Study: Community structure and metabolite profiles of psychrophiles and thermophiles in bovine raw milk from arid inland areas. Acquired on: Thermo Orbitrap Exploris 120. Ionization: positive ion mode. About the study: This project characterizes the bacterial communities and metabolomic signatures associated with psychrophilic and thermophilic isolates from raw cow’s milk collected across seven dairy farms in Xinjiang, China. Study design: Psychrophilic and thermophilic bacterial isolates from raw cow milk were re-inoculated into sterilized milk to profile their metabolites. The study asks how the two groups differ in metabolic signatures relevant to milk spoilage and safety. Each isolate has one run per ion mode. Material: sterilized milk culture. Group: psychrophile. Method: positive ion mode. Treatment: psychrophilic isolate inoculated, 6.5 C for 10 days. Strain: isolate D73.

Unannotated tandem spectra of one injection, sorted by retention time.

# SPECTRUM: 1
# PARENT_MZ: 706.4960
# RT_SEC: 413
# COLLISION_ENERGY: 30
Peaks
{95.0859, 2.8}
{164.0932, 5.2}
{184.0737, 14.9}
{439.2047, 15.8}
{495.2667, 100.0}
{496.2695, 18.6}
{551.3295, 57.7}
{552.3356, 12.0}
{607.3940, 15.2}
{608.3929, 3.6}

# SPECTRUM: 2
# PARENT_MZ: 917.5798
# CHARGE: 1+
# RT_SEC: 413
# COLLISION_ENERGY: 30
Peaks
{317.2095, 46.3}
{503.2450, 35.3}
{551.2661, 64.6}
{552.2734, 67.6}
{565.2458, 65.5}
{579.2617, 100.0}
{580.2668, 37.9}
{607.2565, 54.1}
{636.4694, 84.9}
{639.2825, 60.8}

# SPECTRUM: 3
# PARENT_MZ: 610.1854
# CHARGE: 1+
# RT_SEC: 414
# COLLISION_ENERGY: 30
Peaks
{73.0470, 52.7}
{91.0575, 29.4}
{221.0849, 29.9}
{239.0955, 40.4}
{285.0103, 75.7}
{299.0625, 47.2}
{355.0709, 100.0}
{531.2397, 41.0}
{559.2346, 24.3}
{591.2610, 34.5}

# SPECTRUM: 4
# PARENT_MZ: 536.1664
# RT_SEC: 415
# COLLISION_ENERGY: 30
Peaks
{73.0470, 12.2}
{91.0575, 9.9}
{149.0454, 26.9}
{167.0558, 26.0}
{281.0522, 23.2}
{299.0624, 100.0}
{300.0629, 13.2}
{344.9777, 24.0}
{359.0286, 12.1}
{415.0372, 14.6}

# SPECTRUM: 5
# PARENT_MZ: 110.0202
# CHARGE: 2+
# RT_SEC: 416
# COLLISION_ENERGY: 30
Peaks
{77.9988, 64.4}
{87.0041, 100.0}
{87.5054, 5.2}
{88.0043, 5.2}
{89.5069, 56.0}
{98.5122, 57.1}
{110.0202, 30.3}
{113.9638, 40.0}
{131.9744, 12.4}
{154.9905, 5.1}

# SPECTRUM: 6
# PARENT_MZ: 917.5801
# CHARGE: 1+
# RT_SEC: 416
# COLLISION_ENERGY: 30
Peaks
{551.2655, 68.9}
{552.2719, 93.7}
{553.2762, 42.5}
{565.2454, 76.6}
{566.2487, 44.6}
{579.2615, 100.0}
{580.2656, 81.0}
{607.2546, 66.4}
{637.4736, 43.0}
{639.2821, 52.6}

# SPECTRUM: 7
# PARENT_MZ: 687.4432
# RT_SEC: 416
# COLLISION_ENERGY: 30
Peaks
{73.0470, 13.9}
{91.0576, 5.4}
{149.0452, 5.4}
{225.0432, 5.2}
{239.0953, 5.3}
{359.0287, 8.2}
{360.0301, 10.4}
{361.0276, 15.7}
{362.0272, 10.7}
{687.4432, 100.0}

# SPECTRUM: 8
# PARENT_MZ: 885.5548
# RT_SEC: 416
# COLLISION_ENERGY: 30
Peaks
{503.2451, 15.6}
{531.2396, 25.2}
{547.2343, 79.4}
{548.2397, 18.9}
{549.2505, 19.7}
{579.2609, 26.0}
{591.2610, 33.3}
{606.2484, 16.6}
{607.2551, 100.0}
{608.2606, 15.7}

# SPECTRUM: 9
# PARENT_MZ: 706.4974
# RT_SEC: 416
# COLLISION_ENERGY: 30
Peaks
{137.0240, 4.3}
{184.0739, 11.7}
{205.0862, 15.4}
{379.1173, 6.5}
{439.2042, 14.6}
{495.2669, 100.0}
{496.2676, 15.6}
{551.3297, 54.7}
{552.3329, 14.3}
{607.3938, 14.8}

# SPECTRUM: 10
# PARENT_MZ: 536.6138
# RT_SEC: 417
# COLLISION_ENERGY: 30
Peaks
{73.0469, 2.2}
{149.0453, 5.1}
{167.0556, 2.9}
{281.0523, 3.9}
{282.2794, 5.4}
{299.0624, 13.8}
{300.0620, 3.4}
{344.9767, 3.8}
{415.0373, 2.4}
{536.6138, 100.0}

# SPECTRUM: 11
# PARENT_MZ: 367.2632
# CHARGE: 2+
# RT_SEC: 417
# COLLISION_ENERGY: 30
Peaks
{81.0703, 33.2}
{83.0859, 34.5}
{85.1013, 49.7}
{95.0857, 62.6}
{311.1674, 51.5}
{329.1779, 100.0}
{339.1988, 74.9}
{352.1948, 36.6}
{357.2093, 81.6}
{385.2066, 41.1}

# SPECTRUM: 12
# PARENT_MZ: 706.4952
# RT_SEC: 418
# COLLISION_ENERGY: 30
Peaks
{164.0937, 3.3}
{184.0733, 11.4}
{205.0859, 11.0}
{439.2042, 16.5}
{495.2667, 100.0}
{496.2695, 18.2}
{551.3297, 56.7}
{552.3325, 12.3}
{607.3932, 15.7}
{608.3976, 3.2}

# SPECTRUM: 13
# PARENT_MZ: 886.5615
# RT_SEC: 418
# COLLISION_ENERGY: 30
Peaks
{503.2451, 8.2}
{515.2447, 10.9}
{531.2391, 60.6}
{548.2422, 10.5}
{549.2499, 22.8}
{559.2339, 38.8}
{591.2599, 100.0}
{607.2555, 5.8}
{608.2628, 14.4}
{609.2703, 37.3}

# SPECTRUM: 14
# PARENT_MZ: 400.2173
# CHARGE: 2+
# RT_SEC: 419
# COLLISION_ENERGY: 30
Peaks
{147.1172, 100.0}
{184.0735, 64.1}
{264.2692, 35.2}
{473.1575, 25.8}
{491.1653, 53.8}
{492.1702, 15.2}
{514.1803, 16.1}
{547.2266, 80.1}
{548.2291, 22.0}
{588.2537, 46.0}

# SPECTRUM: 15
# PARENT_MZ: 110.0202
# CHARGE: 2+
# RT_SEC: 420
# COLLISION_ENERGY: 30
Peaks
{77.9989, 61.1}
{87.0042, 100.0}
{87.5054, 5.3}
{88.0043, 5.1}
{89.5069, 55.1}
{98.5122, 58.9}
{110.0202, 33.5}
{113.9639, 33.9}
{131.9745, 12.2}
{154.9905, 5.8}

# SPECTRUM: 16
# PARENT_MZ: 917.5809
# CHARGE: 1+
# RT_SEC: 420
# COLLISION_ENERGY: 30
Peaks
{317.2092, 41.4}
{503.2449, 36.2}
{551.2661, 68.7}
{552.2731, 66.8}
{565.2458, 70.0}
{579.2611, 100.0}
{580.2664, 37.5}
{607.2557, 51.6}
{636.4691, 77.6}
{639.2822, 60.4}

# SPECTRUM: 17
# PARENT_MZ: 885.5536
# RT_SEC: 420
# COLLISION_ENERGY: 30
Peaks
{503.2452, 16.7}
{531.2401, 26.0}
{547.2348, 81.6}
{548.2402, 19.1}
{549.2510, 20.3}
{559.2348, 15.9}
{579.2614, 25.4}
{591.2615, 34.6}
{607.2557, 100.0}
{608.2615, 16.0}

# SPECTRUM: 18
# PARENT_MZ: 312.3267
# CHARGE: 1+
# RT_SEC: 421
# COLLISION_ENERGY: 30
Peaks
{312.2315, 0.6}
{312.3266, 100.0}

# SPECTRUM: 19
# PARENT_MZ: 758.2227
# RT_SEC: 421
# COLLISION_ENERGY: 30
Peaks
{149.0452, 21.5}
{167.0556, 15.8}
{184.0736, 100.0}
{225.0429, 15.2}
{239.0953, 15.3}
{281.0520, 15.4}
{299.0622, 52.3}
{344.9769, 12.0}
{359.0295, 40.0}
{415.0372, 12.9}

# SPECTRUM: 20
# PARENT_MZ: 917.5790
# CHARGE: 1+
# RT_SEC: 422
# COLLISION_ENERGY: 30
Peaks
{317.2094, 42.1}
{503.2451, 32.0}
{551.2663, 69.1}
{552.2731, 65.6}
{565.2457, 69.4}
{579.2615, 100.0}
{580.2658, 35.9}
{607.2554, 51.7}
{636.4688, 74.1}
{639.2827, 58.4}

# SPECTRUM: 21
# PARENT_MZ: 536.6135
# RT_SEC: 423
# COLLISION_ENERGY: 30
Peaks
{73.0470, 1.6}
{149.0453, 3.8}
{167.0555, 3.4}
{281.0513, 2.5}
{282.2806, 3.9}
{299.0621, 11.4}
{300.0625, 2.2}
{344.9761, 2.6}
{359.0301, 1.5}
{536.6136, 100.0}

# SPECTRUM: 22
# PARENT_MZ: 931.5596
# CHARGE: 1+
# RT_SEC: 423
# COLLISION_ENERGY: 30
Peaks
{517.2244, 30.9}
{565.2456, 78.7}
{566.2524, 73.3}
{579.2248, 37.5}
{593.2399, 74.9}
{594.2456, 30.7}
{621.2352, 53.7}
{635.2513, 40.2}
{653.2616, 100.0}
{654.2645, 25.0}

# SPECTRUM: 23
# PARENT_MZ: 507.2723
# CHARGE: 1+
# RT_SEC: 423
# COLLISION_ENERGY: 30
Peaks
{56.3649, 4.5}
{56.4764, 1.1}
{359.1838, 1.6}
{507.2696, 100.0}

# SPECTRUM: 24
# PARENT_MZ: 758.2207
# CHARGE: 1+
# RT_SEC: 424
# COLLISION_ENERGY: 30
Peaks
{149.0452, 25.1}
{167.0560, 18.1}
{184.0738, 100.0}
{221.0850, 17.8}
{225.0434, 17.7}
{239.0956, 18.2}
{281.0513, 18.0}
{299.0622, 65.8}
{359.0293, 47.4}
{415.0374, 17.3}

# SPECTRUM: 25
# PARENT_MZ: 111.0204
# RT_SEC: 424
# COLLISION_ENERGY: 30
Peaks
{42.0340, 30.2}
{68.9933, 3.1}
{77.9989, 52.3}
{87.0042, 100.0}
{88.0043, 14.0}
{89.0020, 3.6}
{90.0085, 6.1}
{96.0095, 2.5}
{99.0136, 8.1}
{111.0204, 7.9}

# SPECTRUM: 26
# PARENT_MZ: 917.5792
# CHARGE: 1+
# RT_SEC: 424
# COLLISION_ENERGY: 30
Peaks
{551.2662, 67.4}
{552.2717, 93.1}
{565.2454, 78.4}
{566.2480, 44.5}
{579.2614, 100.0}
{580.2651, 79.3}
{607.2553, 57.8}
{637.4731, 40.0}
{639.2818, 53.9}
{640.2863, 41.7}

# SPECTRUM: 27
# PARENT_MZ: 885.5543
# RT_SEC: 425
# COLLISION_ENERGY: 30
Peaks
{503.2451, 16.5}
{531.2397, 24.0}
{547.2344, 75.8}
{548.2402, 17.1}
{549.2504, 20.8}
{559.2347, 14.2}
{579.2609, 26.9}
{591.2610, 31.5}
{607.2554, 100.0}
{608.2612, 14.6}

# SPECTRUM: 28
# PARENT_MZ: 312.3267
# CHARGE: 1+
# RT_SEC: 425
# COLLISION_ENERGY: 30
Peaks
{116.1069, 0.6}
{312.3265, 100.0}

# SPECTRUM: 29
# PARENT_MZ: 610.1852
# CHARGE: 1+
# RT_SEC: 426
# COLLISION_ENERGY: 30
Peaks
{73.0469, 55.1}
{221.0848, 31.2}
{239.0954, 38.8}
{285.0102, 69.4}
{299.0623, 44.0}
{355.0707, 100.0}
{531.2397, 59.2}
{532.2424, 30.5}
{559.2344, 42.9}
{591.2612, 48.9}

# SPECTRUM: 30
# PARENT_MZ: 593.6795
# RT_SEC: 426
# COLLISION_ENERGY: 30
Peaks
{65.9660, 4.1}
{73.0470, 1.1}
{285.0115, 1.1}
{310.3102, 2.2}
{487.2381, 2.0}
{517.2518, 2.4}
{533.2472, 6.4}
{534.2508, 1.0}
{561.2397, 3.2}
{593.6795, 100.0}

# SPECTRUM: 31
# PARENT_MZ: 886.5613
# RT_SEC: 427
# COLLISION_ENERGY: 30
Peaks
{503.2452, 8.1}
{515.2448, 10.5}
{531.2391, 60.4}
{548.2423, 10.2}
{549.2499, 22.4}
{559.2340, 38.3}
{591.2599, 100.0}
{607.2556, 5.0}
{608.2629, 14.1}
{609.2703, 37.8}

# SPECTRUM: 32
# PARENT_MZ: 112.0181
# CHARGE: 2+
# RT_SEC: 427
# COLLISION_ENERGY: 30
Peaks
{88.0043, 73.8}
{89.0021, 36.3}
{90.5070, 23.8}
{91.5047, 11.2}
{97.0097, 20.8}
{99.5123, 100.0}
{100.0119, 15.2}
{100.5101, 54.7}
{112.0181, 54.6}
{131.5336, 12.1}

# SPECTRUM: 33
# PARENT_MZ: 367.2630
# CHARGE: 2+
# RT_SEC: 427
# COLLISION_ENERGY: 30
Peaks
{85.1014, 45.7}
{95.0857, 61.0}
{109.1016, 40.1}
{311.1700, 49.6}
{329.1781, 100.0}
{339.1978, 73.5}
{352.1947, 33.4}
{357.2097, 88.3}
{380.2257, 41.6}
{385.2043, 37.4}

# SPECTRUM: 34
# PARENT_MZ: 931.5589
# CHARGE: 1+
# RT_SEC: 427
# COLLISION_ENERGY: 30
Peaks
{517.2240, 27.0}
{565.2454, 71.5}
{566.2517, 67.8}
{579.2245, 33.7}
{593.2396, 68.4}
{594.2451, 29.0}
{621.2347, 50.2}
{635.2509, 42.2}
{653.2615, 100.0}
{654.2645, 26.4}

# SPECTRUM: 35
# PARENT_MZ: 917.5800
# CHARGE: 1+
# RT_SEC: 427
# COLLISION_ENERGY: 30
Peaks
{551.2661, 65.0}
{552.2719, 93.5}
{565.2454, 68.2}
{566.2482, 48.0}
{579.2614, 100.0}
{580.2649, 78.3}
{607.2552, 54.2}
{637.4738, 40.6}
{639.2828, 51.4}
{640.2861, 42.6}

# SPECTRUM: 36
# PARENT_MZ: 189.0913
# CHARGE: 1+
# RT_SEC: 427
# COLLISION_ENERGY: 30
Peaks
{119.0276, 2.0}
{146.0389, 0.8}
{189.0913, 100.0}

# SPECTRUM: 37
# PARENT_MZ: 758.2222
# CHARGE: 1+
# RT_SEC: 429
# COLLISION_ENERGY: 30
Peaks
{149.0453, 24.8}
{167.0557, 15.6}
{184.0737, 100.0}
{225.0430, 14.9}
{299.0624, 40.0}
{300.0625, 21.5}
{301.0613, 15.3}
{359.0294, 24.1}
{360.0298, 14.8}
{361.0278, 15.6}

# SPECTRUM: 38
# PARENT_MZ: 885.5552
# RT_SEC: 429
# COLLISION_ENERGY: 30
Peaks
{503.2450, 16.5}
{531.2397, 25.2}
{547.2344, 75.8}
{548.2401, 16.7}
{549.2505, 21.3}
{559.2343, 15.6}
{579.2609, 27.1}
{591.2610, 33.7}
{607.2552, 100.0}
{608.2610, 15.3}

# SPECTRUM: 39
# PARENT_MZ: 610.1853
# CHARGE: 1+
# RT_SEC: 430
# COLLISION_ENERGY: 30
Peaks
{73.0470, 44.4}
{91.0575, 32.6}
{239.0954, 41.3}
{285.0102, 73.8}
{299.0624, 45.8}
{355.0707, 100.0}
{531.2397, 60.0}
{532.2428, 33.6}
{559.2350, 43.6}
{591.2614, 52.7}

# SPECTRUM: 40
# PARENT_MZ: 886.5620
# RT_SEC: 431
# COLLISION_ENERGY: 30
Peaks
{503.2448, 8.1}
{515.2445, 10.4}
{531.2388, 60.3}
{548.2419, 10.2}
{549.2496, 22.7}
{559.2336, 38.4}
{591.2595, 100.0}
{607.2552, 5.7}
{608.2624, 13.9}
{609.2700, 36.8}

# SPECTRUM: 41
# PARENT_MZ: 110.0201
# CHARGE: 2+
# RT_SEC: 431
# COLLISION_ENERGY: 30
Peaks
{77.9988, 54.6}
{87.0041, 100.0}
{87.5053, 5.0}
{89.5068, 53.3}
{98.5122, 60.4}
{99.5123, 5.1}
{110.0202, 38.9}
{113.9638, 32.8}
{131.9745, 12.4}
{154.9904, 6.7}

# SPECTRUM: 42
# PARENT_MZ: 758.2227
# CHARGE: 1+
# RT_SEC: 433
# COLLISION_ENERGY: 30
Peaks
{149.0452, 31.7}
{167.0558, 29.3}
{184.0737, 100.0}
{225.0437, 26.8}
{239.0956, 24.3}
{281.0518, 26.6}
{299.0624, 88.9}
{344.9773, 22.0}
{359.0294, 69.3}
{415.0374, 23.9}

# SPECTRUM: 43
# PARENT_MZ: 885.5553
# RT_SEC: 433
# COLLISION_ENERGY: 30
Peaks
{503.2452, 16.5}
{531.2401, 26.2}
{547.2347, 74.9}
{548.2406, 17.7}
{549.2509, 21.9}
{559.2348, 16.2}
{579.2612, 27.5}
{591.2614, 34.7}
{607.2557, 100.0}
{608.2616, 15.5}

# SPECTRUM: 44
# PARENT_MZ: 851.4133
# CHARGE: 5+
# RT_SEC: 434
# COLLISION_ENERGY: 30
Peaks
{233.1746, 56.9}
{679.4624, 62.5}
{737.5036, 82.0}
{795.5469, 88.6}
{853.5876, 100.0}
{911.6334, 83.5}
{969.6725, 80.1}
{970.6818, 52.1}
{1027.7136, 59.0}
{1085.7571, 55.9}

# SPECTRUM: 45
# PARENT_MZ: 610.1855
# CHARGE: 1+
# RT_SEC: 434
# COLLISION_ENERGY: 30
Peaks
{73.0470, 45.0}
{239.0955, 39.3}
{285.0103, 75.8}
{299.0624, 45.8}
{355.0708, 100.0}
{531.2399, 74.8}
{532.2435, 35.0}
{559.2351, 51.7}
{591.2613, 64.0}
{592.2646, 35.6}

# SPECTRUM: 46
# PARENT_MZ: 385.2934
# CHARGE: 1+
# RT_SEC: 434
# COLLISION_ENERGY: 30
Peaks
{57.0700, 1.8}
{70.9135, 0.9}
{71.0856, 1.3}
{81.0700, 0.9}
{97.1011, 1.1}
{184.0743, 3.1}
{264.2685, 2.1}
{309.8585, 0.9}
{385.2935, 100.0}

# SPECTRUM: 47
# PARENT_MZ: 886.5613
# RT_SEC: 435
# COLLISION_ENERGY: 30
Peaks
{503.2450, 8.3}
{515.2447, 10.7}
{531.2390, 60.3}
{548.2421, 10.2}
{549.2499, 22.4}
{559.2338, 37.9}
{591.2597, 100.0}
{607.2553, 5.4}
{608.2627, 13.8}
{609.2702, 36.7}

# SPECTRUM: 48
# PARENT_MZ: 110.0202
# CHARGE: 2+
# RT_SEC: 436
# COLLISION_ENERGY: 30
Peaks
{77.9988, 55.2}
{87.0041, 100.0}
{88.0043, 5.2}
{89.5068, 53.9}
{98.5121, 66.1}
{99.5123, 6.1}
{110.0202, 39.5}
{113.9638, 32.1}
{131.9744, 12.0}
{154.9905, 6.5}

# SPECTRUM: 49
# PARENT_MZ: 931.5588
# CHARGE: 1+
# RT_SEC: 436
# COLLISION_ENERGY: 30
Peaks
{517.2246, 24.9}
{565.2458, 71.9}
{566.2523, 65.8}
{579.2252, 36.1}
{593.2396, 67.1}
{594.2453, 26.2}
{621.2354, 45.6}
{635.2515, 43.6}
{653.2616, 100.0}
{654.2646, 26.2}

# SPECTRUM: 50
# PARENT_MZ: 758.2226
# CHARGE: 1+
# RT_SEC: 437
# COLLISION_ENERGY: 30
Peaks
{149.0450, 38.9}
{167.0557, 24.9}
{184.0736, 78.6}
{225.0434, 29.2}
{239.0954, 28.6}
{281.0512, 29.4}
{299.0623, 100.0}
{344.9774, 25.1}
{359.0293, 72.0}
{415.0370, 25.5}

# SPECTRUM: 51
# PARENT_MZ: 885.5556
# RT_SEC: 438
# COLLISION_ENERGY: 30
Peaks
{503.2449, 17.4}
{531.2397, 29.5}
{547.2345, 75.7}
{548.2399, 18.2}
{549.2508, 22.0}
{559.2346, 16.9}
{579.2611, 27.0}
{591.2611, 37.1}
{607.2554, 100.0}
{608.2615, 14.6}

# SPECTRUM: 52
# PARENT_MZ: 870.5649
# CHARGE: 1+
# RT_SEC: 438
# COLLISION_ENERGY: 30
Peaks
{515.2444, 26.1}
{516.2479, 15.0}
{531.2394, 95.2}
{532.2423, 63.5}
{533.2534, 59.1}
{559.2340, 59.6}
{560.2375, 42.1}
{591.2606, 75.3}
{592.2654, 100.0}
{593.2743, 98.1}

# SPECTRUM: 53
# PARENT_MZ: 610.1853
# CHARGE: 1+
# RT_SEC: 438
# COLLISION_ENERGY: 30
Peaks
{73.0470, 47.6}
{239.0955, 41.8}
{285.0103, 81.2}
{299.0622, 45.8}
{355.0707, 100.0}
{531.2398, 75.4}
{532.2429, 39.9}
{559.2347, 54.0}
{591.2612, 64.0}
{592.2643, 38.0}

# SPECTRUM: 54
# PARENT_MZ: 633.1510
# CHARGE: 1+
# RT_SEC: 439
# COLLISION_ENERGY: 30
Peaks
{70.9300, 1.7}
{81.0694, 2.8}
{83.0863, 1.7}
{89.0597, 2.9}
{295.9275, 1.9}
{357.0674, 3.1}
{359.0689, 2.2}
{538.2292, 2.9}
{633.1518, 100.0}

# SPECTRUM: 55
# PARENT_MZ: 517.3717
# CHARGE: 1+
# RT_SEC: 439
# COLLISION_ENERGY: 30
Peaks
{89.0596, 0.7}
{517.3715, 100.0}

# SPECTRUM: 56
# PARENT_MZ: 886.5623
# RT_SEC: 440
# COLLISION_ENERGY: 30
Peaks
{503.2449, 8.1}
{515.2446, 10.5}
{531.2389, 60.9}
{548.2421, 10.2}
{549.2498, 22.8}
{559.2337, 38.5}
{591.2596, 100.0}
{607.2552, 5.3}
{608.2626, 13.8}
{609.2701, 37.0}

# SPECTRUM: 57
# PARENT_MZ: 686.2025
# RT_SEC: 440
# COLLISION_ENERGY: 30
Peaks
{73.0469, 100.0}
{149.0452, 35.7}
{221.0850, 32.4}
{225.0425, 38.3}
{285.0099, 33.2}
{341.0190, 37.4}
{342.0194, 31.2}
{359.0293, 80.7}
{360.0305, 67.7}
{361.0270, 60.1}

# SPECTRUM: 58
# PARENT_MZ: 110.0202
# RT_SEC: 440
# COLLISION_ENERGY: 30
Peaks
{42.0340, 28.0}
{68.9934, 3.8}
{77.9988, 53.0}
{86.0065, 3.3}
{87.0041, 100.0}
{88.0043, 5.4}
{90.0082, 3.9}
{96.0095, 3.1}
{99.0135, 4.2}
{110.0202, 43.1}

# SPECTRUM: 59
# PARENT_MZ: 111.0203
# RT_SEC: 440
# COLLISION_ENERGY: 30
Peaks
{42.0340, 29.1}
{77.9988, 46.6}
{87.0042, 100.0}
{88.0043, 15.6}
{89.0020, 4.0}
{90.0082, 6.3}
{96.0095, 3.7}
{97.0096, 3.5}
{99.0136, 7.7}
{111.0204, 8.7}

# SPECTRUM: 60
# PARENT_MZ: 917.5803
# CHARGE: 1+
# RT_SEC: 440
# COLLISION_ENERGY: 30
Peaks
{317.2095, 49.7}
{551.2661, 73.2}
{552.2729, 74.1}
{565.2456, 72.0}
{579.2615, 100.0}
{580.2657, 38.5}
{607.2557, 53.1}
{635.4654, 36.9}
{636.4689, 89.5}
{639.2823, 62.4}

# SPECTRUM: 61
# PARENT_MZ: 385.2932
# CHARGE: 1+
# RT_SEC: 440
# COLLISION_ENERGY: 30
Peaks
{184.0736, 1.0}
{385.2931, 100.0}

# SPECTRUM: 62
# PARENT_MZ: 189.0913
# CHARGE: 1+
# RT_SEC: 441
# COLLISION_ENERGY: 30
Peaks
{119.0279, 1.4}
{146.0390, 0.8}
{189.0913, 100.0}

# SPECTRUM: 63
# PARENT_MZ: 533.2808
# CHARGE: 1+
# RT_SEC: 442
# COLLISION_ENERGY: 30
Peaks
{95.0858, 0.5}
{107.0862, 0.6}
{119.0857, 0.7}
{145.1012, 0.6}
{533.2804, 100.0}

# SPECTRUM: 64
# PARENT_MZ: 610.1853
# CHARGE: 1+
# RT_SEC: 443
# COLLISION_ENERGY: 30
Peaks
{73.0469, 42.9}
{239.0954, 40.9}
{285.0102, 74.6}
{299.0624, 44.4}
{355.0707, 100.0}
{531.2396, 78.4}
{532.2423, 40.6}
{559.2342, 58.7}
{591.2608, 69.0}
{592.2641, 38.7}

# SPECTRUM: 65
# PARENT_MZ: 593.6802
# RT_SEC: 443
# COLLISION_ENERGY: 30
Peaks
{65.9660, 4.3}
{285.0109, 1.3}
{310.3118, 1.7}
{487.2422, 2.5}
{517.2496, 2.5}
{532.2419, 1.3}
{533.2473, 8.5}
{534.2529, 1.3}
{561.2410, 3.8}
{593.6793, 100.0}

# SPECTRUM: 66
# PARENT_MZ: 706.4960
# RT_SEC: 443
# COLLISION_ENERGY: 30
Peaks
{184.0735, 2.4}
{439.2040, 15.4}
{440.2076, 2.1}
{495.2667, 100.0}
{496.2702, 16.4}
{551.3297, 54.9}
{552.3331, 10.4}
{607.3916, 14.2}
{608.3981, 2.9}

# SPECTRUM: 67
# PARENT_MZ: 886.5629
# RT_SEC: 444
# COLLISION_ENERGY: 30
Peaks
{503.2449, 8.4}
{515.2446, 10.7}
{531.2388, 60.5}
{548.2421, 10.3}
{549.2497, 22.9}
{559.2336, 38.5}
{591.2594, 100.0}
{607.2551, 6.0}
{608.2626, 13.9}
{609.2698, 36.7}

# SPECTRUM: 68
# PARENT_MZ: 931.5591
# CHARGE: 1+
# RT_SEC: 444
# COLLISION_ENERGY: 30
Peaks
{565.2452, 67.0}
{566.2517, 59.0}
{575.2292, 22.5}
{579.2242, 29.9}
{593.2388, 61.4}
{594.2445, 25.7}
{621.2347, 40.1}
{635.2504, 45.8}
{653.2609, 100.0}
{654.2642, 26.7}

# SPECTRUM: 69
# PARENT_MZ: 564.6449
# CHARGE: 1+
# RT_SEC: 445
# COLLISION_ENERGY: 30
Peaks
{278.2866, 0.8}
{281.2958, 0.9}
{282.2796, 5.9}
{299.3068, 0.9}
{309.3255, 1.2}
{310.3113, 4.9}
{327.3389, 0.7}
{564.6447, 100.0}

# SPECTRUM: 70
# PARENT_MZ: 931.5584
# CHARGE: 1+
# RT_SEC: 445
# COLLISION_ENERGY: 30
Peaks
{566.2494, 96.7}
{567.2537, 76.1}
{594.2428, 64.6}
{595.2484, 45.9}
{622.2377, 49.9}
{623.2455, 39.1}
{636.2539, 43.9}
{637.2551, 42.9}
{654.2648, 100.0}
{655.2687, 67.1}

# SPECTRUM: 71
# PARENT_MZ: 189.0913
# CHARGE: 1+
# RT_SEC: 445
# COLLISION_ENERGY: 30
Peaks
{119.0272, 1.0}
{146.0380, 0.5}
{189.0913, 100.0}

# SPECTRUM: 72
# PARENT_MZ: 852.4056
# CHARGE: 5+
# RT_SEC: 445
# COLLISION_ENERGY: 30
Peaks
{583.3943, 62.9}
{612.4115, 66.3}
{641.4341, 64.8}
{670.4581, 66.9}
{699.4772, 61.1}
{737.5024, 79.2}
{795.5463, 100.0}
{911.6289, 92.0}
{969.6730, 68.6}
{1027.7177, 72.4}

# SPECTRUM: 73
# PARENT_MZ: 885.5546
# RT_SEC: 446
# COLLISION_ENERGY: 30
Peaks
{503.2448, 17.3}
{531.2397, 25.2}
{547.2343, 73.0}
{548.2402, 16.8}
{549.2506, 22.2}
{559.2344, 15.5}
{579.2610, 26.7}
{591.2609, 34.5}
{607.2551, 100.0}
{608.2607, 14.0}

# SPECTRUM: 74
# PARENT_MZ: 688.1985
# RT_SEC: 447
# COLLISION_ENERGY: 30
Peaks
{73.0470, 87.9}
{91.0574, 50.7}
{114.0734, 30.4}
{225.0422, 30.5}
{287.0078, 28.7}
{359.0269, 46.8}
{360.0297, 53.0}
{361.0271, 100.0}
{362.0268, 62.7}
{363.0249, 28.2}

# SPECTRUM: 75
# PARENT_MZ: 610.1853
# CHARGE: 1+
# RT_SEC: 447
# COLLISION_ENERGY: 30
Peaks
{73.0469, 46.6}
{239.0954, 41.8}
{285.0102, 76.4}
{299.0623, 45.5}
{355.0706, 100.0}
{531.2395, 86.2}
{532.2430, 44.4}
{559.2347, 61.1}
{591.2609, 74.8}
{592.2648, 44.1}

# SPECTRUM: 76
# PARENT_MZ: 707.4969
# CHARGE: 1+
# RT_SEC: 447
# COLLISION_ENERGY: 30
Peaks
{439.2037, 16.3}
{495.2664, 100.0}
{496.2701, 11.0}
{551.3291, 63.7}
{552.3327, 7.2}
{607.3919, 17.4}
{608.3962, 2.2}
{707.4987, 24.5}

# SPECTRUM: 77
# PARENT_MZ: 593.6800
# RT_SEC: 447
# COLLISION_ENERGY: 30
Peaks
{65.9661, 4.1}
{73.0469, 1.0}
{285.0097, 1.2}
{310.3107, 1.5}
{487.2406, 2.0}
{517.2499, 2.9}
{533.2462, 8.5}
{534.2522, 1.2}
{561.2449, 3.9}
{593.6795, 100.0}

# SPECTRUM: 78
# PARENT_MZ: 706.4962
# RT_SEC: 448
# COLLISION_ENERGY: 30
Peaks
{184.0743, 2.6}
{439.2042, 14.9}
{495.2664, 100.0}
{496.2694, 18.2}
{551.3293, 60.2}
{552.3336, 11.4}
{607.3927, 13.2}
{608.3954, 3.5}

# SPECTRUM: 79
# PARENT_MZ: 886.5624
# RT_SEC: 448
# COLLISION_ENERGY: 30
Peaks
{503.2451, 8.2}
{515.2448, 10.8}
{531.2391, 59.8}
{548.2422, 10.2}
{549.2499, 22.4}
{559.2339, 37.9}
{591.2599, 100.0}
{607.2555, 5.7}
{608.2628, 14.2}
{609.2703, 36.5}

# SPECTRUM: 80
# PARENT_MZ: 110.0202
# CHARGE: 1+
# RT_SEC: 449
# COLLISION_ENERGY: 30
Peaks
{42.0339, 25.9}
{68.9935, 3.6}
{77.9988, 48.1}
{86.0065, 3.9}
{87.0041, 100.0}
{88.0043, 6.2}
{90.0085, 4.2}
{98.0138, 2.8}
{99.0134, 4.8}
{110.0202, 45.8}

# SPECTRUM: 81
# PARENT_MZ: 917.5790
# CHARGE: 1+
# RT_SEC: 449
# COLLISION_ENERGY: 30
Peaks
{317.2094, 53.2}
{551.2662, 72.4}
{552.2731, 71.2}
{565.2455, 68.1}
{579.2612, 97.3}
{580.2662, 35.6}
{607.2560, 50.6}
{635.4654, 42.8}
{636.4691, 100.0}
{639.2826, 56.5}

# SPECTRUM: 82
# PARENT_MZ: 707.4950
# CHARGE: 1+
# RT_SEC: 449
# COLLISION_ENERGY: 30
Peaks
{439.2041, 14.7}
{495.2665, 100.0}
{496.2695, 10.7}
{551.3292, 60.7}
{552.3330, 7.1}
{607.3925, 17.3}
{663.4534, 2.1}
{707.4960, 43.8}

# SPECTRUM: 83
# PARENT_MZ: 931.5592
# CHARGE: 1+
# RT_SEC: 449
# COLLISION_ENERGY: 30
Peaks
{565.2459, 61.8}
{566.2520, 54.4}
{575.2292, 22.5}
{579.2249, 27.3}
{593.2392, 58.1}
{594.2450, 24.1}
{621.2355, 41.2}
{635.2510, 48.7}
{653.2617, 100.0}
{654.2658, 25.7}
